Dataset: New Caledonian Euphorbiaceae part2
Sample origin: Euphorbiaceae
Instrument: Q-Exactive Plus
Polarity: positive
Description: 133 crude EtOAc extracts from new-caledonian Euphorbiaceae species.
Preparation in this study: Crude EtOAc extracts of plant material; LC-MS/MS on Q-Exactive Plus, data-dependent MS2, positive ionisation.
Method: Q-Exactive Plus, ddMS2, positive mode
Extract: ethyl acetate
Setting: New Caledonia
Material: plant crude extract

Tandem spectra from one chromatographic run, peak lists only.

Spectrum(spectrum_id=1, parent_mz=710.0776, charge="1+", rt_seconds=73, ms2={221.0444: 177, 266.9588: 102, 279.9665: 94, 281.9818: 150, 287.9718: 121, 303.9674: 121, 306.9526: 95, 307.9611: 125, 315.9655: 113, 321.9769: 944, 322.9846: 1000, 333.9771: 379, 334.9844: 507, 339.9876: 87, 364.9938: 83, 400.0084: 179, 401.0155: 80, 418.0192: 524})

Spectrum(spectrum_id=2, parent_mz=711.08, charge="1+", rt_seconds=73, ms2={221.0443: 96, 264.9789: 72, 266.9584: 76, 280.9733: 69, 281.9813: 72, 282.9889: 84, 307.9617: 97, 319.9610: 76, 321.9767: 338, 322.9845: 1000, 323.9873: 104, 333.9773: 158, 334.9843: 485, 335.9884: 68, 352.9952: 75, 400.0088: 70, 401.0160: 64, 418.0194: 196})

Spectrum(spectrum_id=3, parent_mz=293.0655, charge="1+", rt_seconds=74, ms2={85.0290: 424, 159.0442: 804, 187.0392: 710, 191.0341: 208, 191.0701: 204, 193.0499: 390, 195.0291: 357, 205.0497: 336, 215.0339: 681, 216.0420: 204, 219.0653: 1000, 221.0446: 781, 229.0500: 205, 233.0448: 246, 247.0603: 801, 263.0549: 417, 275.0549: 426, 293.0658: 234})

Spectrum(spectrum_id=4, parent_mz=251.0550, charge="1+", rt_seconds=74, ms2={119.0496: 53, 145.0283: 52, 147.0443: 117, 149.0599: 54, 162.0314: 33, 163.0391: 34, 173.0233: 72, 175.0391: 201, 177.0547: 354, 190.0264: 64, 191.0340: 255, 192.0400: 35, 205.0497: 1000, 206.0535: 41, 218.0208: 40, 219.0290: 345, 233.0446: 703, 234.0474: 40})

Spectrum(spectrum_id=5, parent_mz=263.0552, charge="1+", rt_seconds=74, ms2={147.0443: 197, 161.0597: 90, 175.0392: 335, 180.0054: 76, 189.0548: 155, 192.0415: 76, 193.0497: 76, 195.0290: 1000, 202.0264: 116, 203.0337: 89, 207.0655: 141, 217.0498: 259, 220.0366: 118, 227.0339: 116, 230.0211: 175, 235.0603: 160, 245.0445: 418, 263.0548: 93})

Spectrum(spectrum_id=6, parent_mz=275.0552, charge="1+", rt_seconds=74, ms2={131.0494: 159, 159.0442: 1000, 176.0475: 157, 179.0339: 197, 187.0391: 883, 191.0702: 270, 204.0418: 311, 205.0496: 524, 215.0341: 387, 216.0416: 230, 219.0654: 854, 229.0493: 226, 232.0365: 333, 233.0445: 545, 247.0600: 485, 257.0445: 244, 260.0318: 644, 275.0551: 632})

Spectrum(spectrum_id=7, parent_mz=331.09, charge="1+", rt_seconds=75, ms2={178.0218: 405, 181.0497: 754, 182.0531: 1000, 191.0341: 327, 192.0376: 569, 194.0537: 318, 195.0293: 331, 196.0321: 378, 198.0478: 481, 205.0494: 345, 206.0530: 675, 210.0479: 469, 220.0687: 591, 222.0483: 580, 234.0477: 896, 246.0479: 432, 248.0637: 563, 264.0586: 503})

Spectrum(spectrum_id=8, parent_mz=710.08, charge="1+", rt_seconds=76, ms2={221.0446: 128, 263.9712: 52, 266.9597: 72, 279.9655: 73, 280.9742: 55, 281.9823: 155, 287.9727: 63, 307.9610: 128, 315.9656: 63, 320.9906: 51, 321.9771: 729, 322.9843: 1000, 333.9768: 307, 334.9846: 484, 339.9879: 62, 400.0083: 144, 401.0154: 60, 418.0183: 562})

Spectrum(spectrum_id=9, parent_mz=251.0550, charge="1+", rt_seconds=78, ms2={119.0493: 74, 145.0285: 43, 147.0441: 122, 149.0599: 45, 162.0316: 32, 163.0387: 33, 173.0236: 81, 175.0388: 193, 177.0546: 321, 190.0259: 69, 191.0336: 250, 192.0410: 37, 205.0495: 1000, 206.0530: 59, 218.0204: 32, 219.0287: 334, 233.0443: 670, 234.0477: 49})

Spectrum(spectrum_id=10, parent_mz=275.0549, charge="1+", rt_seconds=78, ms2={131.0490: 167, 159.0440: 846, 176.0466: 157, 179.0340: 158, 187.0389: 786, 191.0697: 232, 204.0415: 360, 205.0494: 481, 215.0336: 407, 216.0408: 205, 219.0651: 735, 229.0492: 235, 232.0364: 340, 233.0441: 458, 247.0600: 426, 257.0439: 153, 260.0313: 1000, 275.0547: 710})

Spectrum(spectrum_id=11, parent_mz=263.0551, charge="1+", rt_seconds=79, ms2={55.0186: 79, 147.0437: 186, 161.0595: 71, 175.0390: 356, 180.0060: 95, 189.0545: 137, 192.0405: 79, 193.0496: 119, 195.0287: 1000, 202.0250: 95, 207.0650: 184, 217.0494: 274, 220.0365: 109, 227.0331: 138, 230.0203: 163, 235.0599: 151, 245.0442: 370, 263.0547: 96})

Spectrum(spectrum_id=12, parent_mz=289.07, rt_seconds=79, ms2={123.0441: 1000, 135.0441: 36, 139.0389: 272, 145.0284: 37, 151.0393: 39, 163.0388: 382, 187.0390: 48, 205.0488: 63, 245.0449: 104})

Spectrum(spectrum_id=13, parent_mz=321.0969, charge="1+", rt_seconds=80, ms2={133.0284: 38, 135.0443: 60, 139.0389: 514, 153.0546: 1000, 154.0580: 36, 163.0387: 115, 177.0552: 45, 183.0651: 49, 195.0655: 32, 209.0810: 85})

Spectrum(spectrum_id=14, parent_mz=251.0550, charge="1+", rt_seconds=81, ms2={119.0494: 72, 145.0283: 48, 147.0441: 127, 149.0600: 53, 173.0234: 85, 175.0391: 187, 177.0546: 321, 190.0258: 70, 191.0339: 262, 192.0404: 31, 205.0494: 1000, 206.0531: 62, 218.0217: 44, 219.0287: 323, 220.0329: 32, 233.0443: 679, 234.0476: 52})

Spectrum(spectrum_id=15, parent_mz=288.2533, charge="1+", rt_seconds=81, ms2={62.0607: 131, 69.0705: 98, 85.0652: 38, 102.0916: 1000, 123.0441: 64, 123.1170: 50, 163.0387: 34, 202.1802: 223, 288.2530: 417})

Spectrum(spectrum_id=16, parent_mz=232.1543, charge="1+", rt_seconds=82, ms2={55.0548: 54, 96.0811: 47, 101.0599: 45, 114.0915: 1000, 115.0754: 30, 115.0952: 40, 132.1019: 182, 205.0493: 93, 214.1435: 262})

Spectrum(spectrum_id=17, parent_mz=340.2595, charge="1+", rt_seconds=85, ms2={64.9044: 63, 69.0705: 158, 79.0545: 45, 96.0811: 742, 97.0653: 30, 113.1075: 345, 114.0915: 887, 115.0754: 42, 208.1805: 34, 209.1647: 1000, 210.1687: 39, 226.1912: 134, 227.1752: 522, 228.1596: 101, 322.2482: 305, 340.2590: 584})

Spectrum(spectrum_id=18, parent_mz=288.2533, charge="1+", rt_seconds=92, ms2={62.0606: 266, 64.0489: 72, 69.0704: 99, 84.0812: 60, 85.0651: 27, 102.0916: 443, 123.1168: 28, 128.1067: 30, 146.1176: 20, 148.1333: 65, 184.1695: 355, 188.1644: 207, 202.1800: 344, 288.2528: 1000})

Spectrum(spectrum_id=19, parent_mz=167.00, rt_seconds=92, ms2={61.0113: 187, 71.9298: 44, 72.9376: 46, 79.0217: 164, 88.9530: 75, 90.9481: 61, 107.0858: 46, 115.9643: 52, 116.9093: 59, 120.0809: 45, 134.9198: 342, 138.9999: 155, 141.0159: 175, 142.9669: 306, 143.9671: 83, 149.0237: 67, 152.9301: 63, 157.0109: 1000})

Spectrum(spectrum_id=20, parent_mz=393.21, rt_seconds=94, ms2={57.0703: 15, 125.8582: 9, 149.0231: 121, 150.0266: 61, 178.2017: 10, 266.1825: 66, 353.1298: 10, 393.2090: 1000})

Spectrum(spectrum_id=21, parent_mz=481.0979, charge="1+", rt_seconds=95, ms2={69.0339: 40, 153.0180: 1000, 175.0390: 35, 191.0334: 190, 193.0495: 46, 195.0288: 135, 197.0446: 124, 205.0495: 153, 223.0598: 54, 233.0434: 212, 235.0590: 35, 245.0434: 37, 247.0593: 33, 251.0542: 42, 263.0548: 193, 430.2583: 33})

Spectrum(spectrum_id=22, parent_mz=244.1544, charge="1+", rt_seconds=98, ms2={85.0653: 713, 113.0599: 429, 114.0915: 1000, 132.1019: 173, 166.9947: 40})

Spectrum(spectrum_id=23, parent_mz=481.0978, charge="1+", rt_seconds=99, ms2={69.0340: 46, 153.0181: 1000, 175.0392: 57, 191.0336: 147, 193.0501: 53, 195.0288: 157, 197.0443: 109, 205.0495: 103, 209.0440: 43, 219.0647: 83, 221.0441: 56, 223.0590: 76, 233.0443: 260, 235.0596: 56, 245.0446: 91, 247.0596: 59, 251.0557: 48, 263.0549: 134})

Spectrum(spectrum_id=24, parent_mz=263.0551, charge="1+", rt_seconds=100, ms2={147.0440: 396, 153.0548: 149, 175.0389: 609, 179.0701: 167, 189.0545: 170, 192.0414: 177, 193.0494: 204, 195.0287: 1000, 202.0258: 143, 207.0650: 285, 217.0494: 326, 220.0364: 192, 227.0338: 153, 230.0209: 256, 235.0599: 340, 245.0440: 435, 248.0315: 132, 263.0546: 171})

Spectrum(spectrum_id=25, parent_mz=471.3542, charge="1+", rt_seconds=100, ms2={96.0811: 260, 113.1082: 78, 114.0916: 1000, 132.1019: 115, 209.1648: 476, 226.1913: 92, 227.1752: 615, 228.1592: 900, 245.1857: 521, 322.2487: 308, 340.2595: 265, 341.2421: 413, 358.2696: 657, 359.2729: 57, 435.3316: 69, 453.3425: 324, 454.3309: 126, 471.3536: 514})

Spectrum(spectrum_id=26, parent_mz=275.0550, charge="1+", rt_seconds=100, ms2={131.0492: 145, 159.0439: 558, 187.0391: 440, 191.0701: 153, 199.0387: 179, 204.0416: 238, 205.0495: 748, 215.0337: 358, 216.0412: 311, 219.0650: 668, 229.0490: 259, 232.0366: 303, 233.0443: 1000, 243.0286: 185, 247.0599: 557, 257.0443: 156, 260.0314: 351, 275.0547: 361})

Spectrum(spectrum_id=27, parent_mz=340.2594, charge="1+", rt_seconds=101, ms2={69.0703: 130, 96.0811: 768, 97.0652: 42, 113.1074: 308, 114.0915: 892, 209.1647: 1000, 226.1913: 118, 227.1752: 479, 228.1594: 83, 322.2486: 295, 323.2529: 39, 340.2593: 635})

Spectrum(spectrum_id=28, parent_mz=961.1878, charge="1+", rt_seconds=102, ms2={153.0181: 1000, 191.0337: 120, 193.0494: 44, 195.0287: 113, 197.0444: 110, 205.0494: 61, 207.0649: 51, 209.0443: 47, 219.0649: 74, 221.0443: 55, 223.0598: 107, 233.0442: 280, 235.0599: 70, 245.0442: 96, 247.0599: 91, 251.0547: 177, 263.0547: 353, 275.0546: 58})

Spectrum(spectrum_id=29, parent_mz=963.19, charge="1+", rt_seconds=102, ms2={153.0182: 1000, 154.0215: 221, 191.0338: 112, 195.0288: 114, 197.0447: 102, 205.0494: 61, 219.0650: 66, 221.0446: 52, 223.0600: 96, 233.0443: 243, 234.0476: 103, 235.0613: 59, 245.0443: 74, 247.0602: 73, 251.0547: 148, 252.0581: 67, 263.0547: 279, 264.0581: 131})

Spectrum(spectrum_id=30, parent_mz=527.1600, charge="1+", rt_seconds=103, ms2={69.0338: 51, 79.0256: 50, 79.1007: 49, 115.9247: 58, 128.0754: 51, 153.0177: 1000, 154.0210: 71, 154.8706: 49, 191.0328: 97, 195.0282: 203, 197.0431: 89, 204.8546: 62, 209.0436: 56, 219.0650: 75, 223.0590: 251, 233.0439: 452, 251.0541: 117, 263.0542: 276})

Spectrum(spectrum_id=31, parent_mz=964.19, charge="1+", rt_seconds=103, ms2={153.0177: 1000, 154.0210: 277, 155.0222: 101, 191.0332: 106, 195.0282: 113, 197.0448: 90, 205.0489: 61, 219.0645: 58, 223.0597: 88, 233.0436: 232, 234.0470: 119, 245.0435: 64, 247.0598: 71, 251.0540: 138, 252.0573: 69, 263.0539: 251, 264.0573: 145, 265.0591: 69})

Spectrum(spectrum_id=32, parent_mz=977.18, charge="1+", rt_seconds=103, ms2={153.0182: 1000, 175.0389: 55, 191.0337: 156, 193.0497: 61, 195.0288: 169, 197.0444: 147, 205.0494: 106, 207.0652: 56, 219.0651: 105, 221.0442: 85, 223.0601: 159, 233.0443: 397, 235.0604: 81, 245.0443: 118, 247.0599: 125, 251.0548: 248, 263.0548: 461, 275.0543: 72})

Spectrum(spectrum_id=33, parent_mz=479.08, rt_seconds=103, ms2={153.0183: 510, 179.0336: 239, 187.0388: 176, 191.0340: 359, 193.0491: 235, 195.0288: 849, 197.0444: 1000, 205.0496: 463, 215.0341: 160, 219.0651: 432, 221.0441: 360, 223.0240: 283, 233.0443: 675, 245.0443: 391, 247.0600: 274, 257.0458: 169, 261.0393: 373, 263.0550: 415})

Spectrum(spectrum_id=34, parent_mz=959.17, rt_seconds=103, ms2={153.0185: 1000, 191.0341: 277, 193.0503: 114, 195.0291: 247, 197.0448: 213, 205.0500: 149, 209.0444: 87, 219.0656: 116, 221.0448: 116, 223.0605: 216, 233.0448: 568, 234.0478: 102, 235.0611: 113, 245.0450: 105, 247.0605: 150, 251.0555: 253, 263.0554: 430, 291.0144: 93})

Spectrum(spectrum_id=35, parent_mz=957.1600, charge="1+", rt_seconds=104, ms2={175.0393: 143, 191.0342: 627, 193.0500: 288, 195.0292: 521, 197.0449: 341, 205.0500: 314, 219.0651: 147, 221.0448: 267, 223.0604: 437, 233.0448: 1000, 245.0084: 177, 247.0607: 210, 251.0553: 412, 263.0554: 205, 273.0031: 357, 275.0554: 176, 291.0140: 497, 319.0090: 211})

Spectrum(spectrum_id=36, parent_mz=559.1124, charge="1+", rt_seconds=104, ms2={79.0218: 540, 153.0182: 1000, 191.0344: 153, 195.0293: 124, 197.0442: 115, 207.0655: 40, 212.9345: 39, 219.0655: 64, 221.0435: 61, 223.0599: 144, 229.9465: 48, 233.0440: 338, 235.0606: 46, 245.0440: 75, 247.0620: 101, 251.0554: 63, 263.0544: 341, 416.6838: 38})

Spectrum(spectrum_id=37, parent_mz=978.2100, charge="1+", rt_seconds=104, ms2={153.0182: 1000, 154.0216: 76, 191.0336: 121, 195.0286: 135, 197.0446: 126, 205.0491: 62, 219.0654: 74, 221.0446: 84, 223.0599: 130, 233.0445: 372, 234.0477: 49, 235.0603: 83, 245.0435: 74, 247.0603: 111, 251.0550: 251, 263.0548: 427, 264.0577: 54, 275.0548: 73})

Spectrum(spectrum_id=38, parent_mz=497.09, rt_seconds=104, ms2={153.0182: 1000, 191.0339: 272, 193.0497: 133, 195.0288: 323, 197.0446: 292, 205.0493: 191, 207.0654: 92, 219.0654: 169, 221.0444: 154, 223.0244: 75, 223.0603: 203, 233.0444: 578, 235.0601: 126, 245.0441: 173, 247.0598: 162, 251.0545: 202, 263.0549: 508, 275.0544: 83})

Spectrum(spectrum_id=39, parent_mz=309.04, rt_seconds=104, ms2={72.9378: 53, 113.9638: 98, 153.0181: 1000, 154.0215: 52, 191.0340: 54, 195.0289: 204, 205.0495: 50, 221.9839: 120, 224.9486: 73, 233.0446: 74, 245.0446: 73, 260.0321: 54, 263.0553: 67, 275.0550: 54})

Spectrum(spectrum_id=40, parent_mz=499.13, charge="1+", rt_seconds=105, ms2={153.0181: 1000, 154.0212: 120, 191.0338: 167, 193.0495: 82, 195.0287: 255, 197.0444: 155, 205.0499: 128, 219.0647: 92, 221.0453: 78, 223.0604: 130, 233.0442: 328, 235.0596: 77, 245.0445: 131, 247.0603: 90, 251.0547: 118, 263.0542: 360, 264.0571: 85, 275.0547: 91})

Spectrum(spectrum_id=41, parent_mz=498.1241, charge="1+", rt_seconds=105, ms2={69.0340: 40, 153.0182: 1000, 175.0386: 90, 191.0340: 198, 195.0281: 189, 197.0449: 175, 205.0492: 108, 219.0654: 84, 221.0441: 46, 223.0238: 43, 223.0601: 160, 233.0443: 448, 235.0589: 113, 245.0436: 86, 247.0606: 105, 251.0544: 162, 263.0544: 340, 264.0598: 40})

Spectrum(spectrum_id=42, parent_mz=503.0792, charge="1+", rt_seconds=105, ms2={62.9070: 90, 131.1259: 89, 169.8522: 99, 214.1481: 117, 339.1571: 127, 503.0773: 1000})

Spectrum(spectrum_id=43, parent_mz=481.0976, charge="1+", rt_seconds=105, ms2={153.0182: 1000, 154.0221: 40, 175.0392: 67, 191.0337: 186, 193.0499: 52, 195.0287: 151, 197.0441: 98, 205.0497: 105, 207.0649: 44, 215.0341: 43, 219.0653: 59, 221.0450: 45, 223.0591: 69, 233.0440: 251, 235.0601: 55, 245.0439: 78, 251.0545: 73, 263.0548: 166})

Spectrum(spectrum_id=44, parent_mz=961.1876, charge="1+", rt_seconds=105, ms2={153.0182: 1000, 175.0387: 37, 191.0339: 127, 195.0288: 130, 197.0443: 97, 205.0495: 86, 207.0652: 47, 209.0449: 48, 219.0650: 74, 221.0447: 58, 223.0597: 103, 233.0444: 307, 235.0601: 84, 245.0446: 84, 247.0599: 100, 251.0549: 185, 263.0551: 380, 275.0553: 60})

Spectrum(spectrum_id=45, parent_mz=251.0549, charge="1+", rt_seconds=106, ms2={147.0443: 58, 153.0543: 56, 163.0385: 89, 177.0546: 171, 190.0258: 86, 191.0338: 1000, 195.0652: 30, 205.0493: 631, 208.0361: 53, 219.0289: 181, 223.0593: 71, 233.0442: 514, 251.0541: 63})

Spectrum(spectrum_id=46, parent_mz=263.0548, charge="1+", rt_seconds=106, ms2={147.0441: 263, 161.0596: 93, 174.0312: 99, 175.0389: 465, 179.0699: 104, 189.0544: 181, 192.0416: 140, 193.0490: 106, 195.0287: 1000, 202.0260: 119, 207.0653: 201, 217.0495: 286, 220.0366: 122, 227.0338: 154, 230.0208: 208, 235.0598: 270, 245.0441: 479, 263.0548: 98})

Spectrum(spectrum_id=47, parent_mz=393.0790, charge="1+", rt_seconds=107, ms2={57.0706: 84, 61.0796: 70, 79.0803: 61, 82.9198: 62, 104.8779: 62, 138.8450: 69, 139.0398: 60, 149.0232: 949, 150.0267: 515, 295.0201: 73, 309.0464: 83, 365.4287: 64, 393.0794: 1000})

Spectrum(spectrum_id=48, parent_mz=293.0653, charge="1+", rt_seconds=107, ms2={147.0439: 277, 153.0183: 368, 159.0439: 435, 175.0390: 360, 187.0390: 317, 193.0498: 468, 195.0289: 530, 205.0492: 260, 215.0339: 477, 219.0650: 552, 221.0444: 605, 233.0444: 257, 235.0603: 324, 245.0443: 250, 247.0601: 491, 263.0549: 495, 275.0552: 231, 293.0652: 1000})

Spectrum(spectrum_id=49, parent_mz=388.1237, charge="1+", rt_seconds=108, ms2={175.0383: 75, 191.0335: 216, 195.0289: 269, 197.0448: 99, 205.0498: 119, 207.0652: 69, 209.0445: 89, 215.0334: 73, 219.0651: 230, 223.0243: 85, 223.0583: 198, 233.0446: 400, 235.0614: 65, 245.0436: 118, 247.0598: 202, 251.0545: 212, 263.0549: 1000, 275.0548: 107})

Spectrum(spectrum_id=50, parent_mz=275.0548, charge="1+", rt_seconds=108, ms2={159.0440: 625, 171.0440: 292, 187.0389: 501, 199.0389: 591, 204.0416: 264, 205.0495: 381, 207.0288: 255, 215.0338: 583, 216.0415: 421, 219.0651: 695, 229.0494: 923, 232.0365: 425, 233.0442: 300, 243.0286: 590, 247.0600: 734, 257.0443: 770, 260.0314: 825, 275.0547: 1000})

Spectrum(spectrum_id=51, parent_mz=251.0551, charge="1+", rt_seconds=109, ms2={119.0494: 71, 145.0286: 39, 147.0441: 128, 149.0598: 48, 162.0311: 40, 173.0236: 67, 175.0390: 198, 177.0547: 348, 190.0260: 63, 191.0339: 252, 192.0408: 34, 205.0496: 1000, 206.0534: 56, 218.0209: 33, 219.0288: 340, 233.0445: 645, 234.0481: 42})

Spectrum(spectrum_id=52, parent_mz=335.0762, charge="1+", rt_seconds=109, ms2={176.0469: 148, 179.0341: 100, 187.0392: 166, 199.0392: 312, 204.0418: 282, 205.0496: 258, 215.0339: 169, 216.0416: 141, 219.0652: 132, 229.0496: 195, 231.0288: 296, 233.0445: 699, 243.0289: 98, 247.0602: 546, 257.0445: 297, 275.0550: 1000, 289.0706: 227, 335.0762: 214})

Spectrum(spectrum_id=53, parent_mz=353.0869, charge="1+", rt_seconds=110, ms2={55.0187: 414, 85.0290: 375, 181.0497: 487, 191.0340: 259, 193.0499: 430, 195.0292: 363, 197.0448: 531, 205.0498: 427, 209.0448: 283, 215.0344: 269, 219.0653: 469, 221.0448: 1000, 223.0603: 320, 233.0446: 308, 243.0293: 440, 247.0605: 645, 275.0553: 825, 281.0659: 287})

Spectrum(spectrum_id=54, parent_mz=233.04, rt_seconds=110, ms2={145.0288: 45, 162.0314: 134, 173.0237: 113, 176.0470: 37, 177.0549: 292, 190.0263: 261, 205.0498: 1000, 206.0534: 68, 218.0213: 88})

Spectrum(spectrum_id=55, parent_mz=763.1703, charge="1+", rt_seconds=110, ms2={72.0026: 36, 145.0077: 71, 159.0215: 34, 187.0178: 56, 233.0447: 37, 262.7600: 36, 278.0009: 149, 292.0166: 40, 293.0249: 35, 296.0085: 35, 309.0471: 48, 311.0347: 308, 323.0354: 80, 353.0457: 70, 393.0797: 1000, 394.0838: 231, 441.1694: 38})

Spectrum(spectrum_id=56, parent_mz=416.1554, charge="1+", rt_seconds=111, ms2={63.9343: 1000, 75.9866: 52, 80.0005: 50, 89.0598: 70, 209.0465: 60, 219.0276: 71, 365.0194: 56})

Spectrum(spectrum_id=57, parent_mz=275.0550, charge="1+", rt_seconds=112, ms2={159.0440: 667, 171.0440: 315, 187.0386: 491, 191.0701: 279, 199.0389: 655, 204.0422: 334, 205.0495: 364, 215.0336: 581, 216.0418: 449, 219.0650: 667, 229.0496: 1000, 232.0367: 344, 233.0445: 364, 243.0288: 591, 247.0600: 722, 257.0443: 859, 260.0313: 944, 275.0549: 951})

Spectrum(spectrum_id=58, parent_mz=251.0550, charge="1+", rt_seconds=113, ms2={119.0496: 46, 145.0285: 34, 147.0440: 132, 149.0600: 38, 162.0313: 46, 163.0392: 47, 173.0229: 77, 175.0389: 162, 177.0545: 375, 190.0252: 57, 191.0337: 368, 192.0396: 40, 205.0494: 1000, 206.0546: 55, 219.0288: 347, 233.0444: 636, 234.0483: 48})

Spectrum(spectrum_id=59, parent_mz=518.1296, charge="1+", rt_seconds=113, ms2={85.0291: 37, 116.0496: 40, 146.0603: 166, 148.0390: 36, 172.0392: 1000, 173.0423: 40, 209.0443: 320})

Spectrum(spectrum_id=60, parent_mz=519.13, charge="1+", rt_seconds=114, ms2={65.0775: 145, 116.0493: 31, 145.0491: 51, 146.0600: 148, 148.0387: 32, 172.0390: 1000, 173.0427: 204, 209.0444: 367, 210.0482: 46})

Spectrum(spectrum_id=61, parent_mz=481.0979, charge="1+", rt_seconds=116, ms2={153.0180: 1000, 175.0385: 53, 191.0333: 137, 193.0494: 47, 195.0284: 133, 197.0439: 88, 205.0493: 127, 207.0652: 45, 215.0338: 50, 219.0642: 81, 221.0440: 45, 223.0602: 50, 233.0440: 222, 235.0598: 51, 245.0438: 69, 247.0601: 51, 251.0544: 51, 263.0541: 134})

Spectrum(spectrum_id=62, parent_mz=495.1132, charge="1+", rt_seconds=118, ms2={157.0488: 38, 167.0336: 1000, 175.0388: 33, 191.0336: 138, 195.0290: 122, 197.0442: 115, 205.0497: 104, 209.0453: 32, 219.0653: 55, 221.0444: 32, 223.0601: 40, 233.0445: 274, 251.0549: 37, 263.0548: 95, 327.0848: 104, 333.0598: 48})

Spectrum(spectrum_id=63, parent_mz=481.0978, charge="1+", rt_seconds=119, ms2={114.0913: 65, 153.0180: 1000, 159.0435: 50, 175.0386: 64, 191.0338: 164, 193.0488: 47, 195.0284: 132, 197.0442: 118, 205.0493: 95, 207.0649: 50, 219.0650: 69, 221.0441: 59, 223.0599: 58, 233.0439: 194, 235.0603: 43, 245.0439: 74, 247.0597: 60, 263.0540: 118})

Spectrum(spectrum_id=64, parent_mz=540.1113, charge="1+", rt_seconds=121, ms2={59.0312: 24, 170.0211: 737, 230.0427: 240, 315.0470: 132, 319.0417: 30, 333.0583: 90, 351.0692: 250, 393.0788: 497, 394.0832: 32, 464.7692: 23, 522.0989: 42, 525.0875: 261, 540.1118: 1000})

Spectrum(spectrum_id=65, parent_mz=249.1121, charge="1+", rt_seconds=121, ms2={129.0699: 239, 131.0855: 397, 141.0698: 83, 143.0856: 96, 145.0652: 78, 157.0650: 176, 159.0805: 825, 161.0961: 263, 170.0722: 81, 171.0803: 206, 187.0753: 612, 188.9249: 91, 189.0912: 285, 199.0753: 96, 204.0781: 378, 216.0778: 150, 231.1018: 218, 249.1120: 1000})

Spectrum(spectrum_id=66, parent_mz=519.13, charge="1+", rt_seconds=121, ms2={69.0341: 70, 109.0287: 44, 146.0601: 527, 147.0631: 88, 172.0393: 1000, 173.0432: 192, 175.0398: 89, 191.0342: 281, 192.0377: 42, 193.0497: 225, 195.0289: 257, 197.0448: 95, 205.0495: 198, 219.0657: 75, 223.0600: 224, 233.0442: 733, 234.0479: 120, 247.0622: 63})

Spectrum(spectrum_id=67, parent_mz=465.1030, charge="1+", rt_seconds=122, ms2={69.0340: 42, 137.0234: 1000, 138.0270: 37, 175.0390: 53, 191.0336: 174, 193.0493: 63, 195.0287: 136, 197.0443: 99, 205.0495: 108, 219.0652: 81, 221.0447: 64, 223.0598: 78, 233.0444: 248, 235.0598: 63, 245.0446: 92, 247.0595: 42, 251.0551: 57, 263.0545: 134})

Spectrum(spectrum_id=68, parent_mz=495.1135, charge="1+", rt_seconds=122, ms2={167.0338: 1000, 168.0370: 51, 175.0392: 41, 191.0336: 118, 193.0498: 38, 195.0286: 91, 197.0445: 97, 205.0496: 63, 207.0648: 36, 209.0443: 47, 219.0647: 62, 221.0450: 41, 233.0444: 192, 235.0605: 41, 245.0445: 51, 247.0598: 55, 251.0556: 38, 263.0549: 95})

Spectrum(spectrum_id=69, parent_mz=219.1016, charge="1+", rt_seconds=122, ms2={129.0700: 155, 131.0856: 294, 141.0698: 172, 157.0113: 56, 157.0649: 168, 158.0727: 69, 159.0065: 109, 159.0805: 300, 169.0646: 148, 170.0724: 60, 174.0675: 462, 175.0753: 124, 186.0674: 135, 189.0910: 1000, 190.0942: 72, 191.1064: 61, 201.0909: 380, 219.1014: 394})

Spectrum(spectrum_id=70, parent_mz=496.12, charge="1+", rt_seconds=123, ms2={167.0338: 1000, 168.0372: 133, 175.0390: 43, 191.0338: 145, 193.0497: 52, 195.0288: 125, 197.0445: 83, 205.0495: 91, 219.0649: 55, 221.0444: 48, 223.0600: 62, 233.0444: 201, 234.0475: 43, 235.0603: 39, 245.0444: 55, 247.0600: 38, 251.0546: 46, 263.0549: 72})

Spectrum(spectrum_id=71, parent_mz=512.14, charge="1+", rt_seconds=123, ms2={167.0338: 1000, 191.0337: 111, 195.0291: 76, 197.0443: 92, 205.0496: 81, 219.0646: 61, 221.0440: 32, 223.0604: 77, 233.0442: 254, 235.0607: 64, 251.0545: 97, 263.0545: 168})

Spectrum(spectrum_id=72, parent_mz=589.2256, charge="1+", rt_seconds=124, ms2={167.0337: 289, 195.0292: 345, 217.0503: 32, 221.0433: 33, 233.0451: 34, 238.9640: 33, 245.0446: 178, 255.9663: 37, 263.0553: 120, 279.9659: 31, 321.9773: 27, 322.9857: 26, 387.9873: 135, 397.1260: 155, 413.9592: 23, 443.1677: 159, 574.2033: 23, 589.2255: 1000})

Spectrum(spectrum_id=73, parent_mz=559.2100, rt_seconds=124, ms2={98.9163: 37, 109.9263: 38, 167.0342: 270, 184.1895: 42, 191.1133: 39, 249.1124: 55, 289.1669: 44, 461.9589: 39, 559.2156: 1000})

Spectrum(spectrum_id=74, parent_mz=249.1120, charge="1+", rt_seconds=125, ms2={129.0700: 205, 131.0855: 360, 143.0856: 82, 157.0648: 208, 159.0804: 787, 161.0959: 250, 169.0763: 81, 170.0726: 89, 171.0804: 177, 173.0597: 77, 187.0753: 610, 189.0909: 301, 199.0752: 82, 204.0781: 326, 216.0779: 114, 221.1167: 90, 231.1015: 205, 249.1120: 1000})
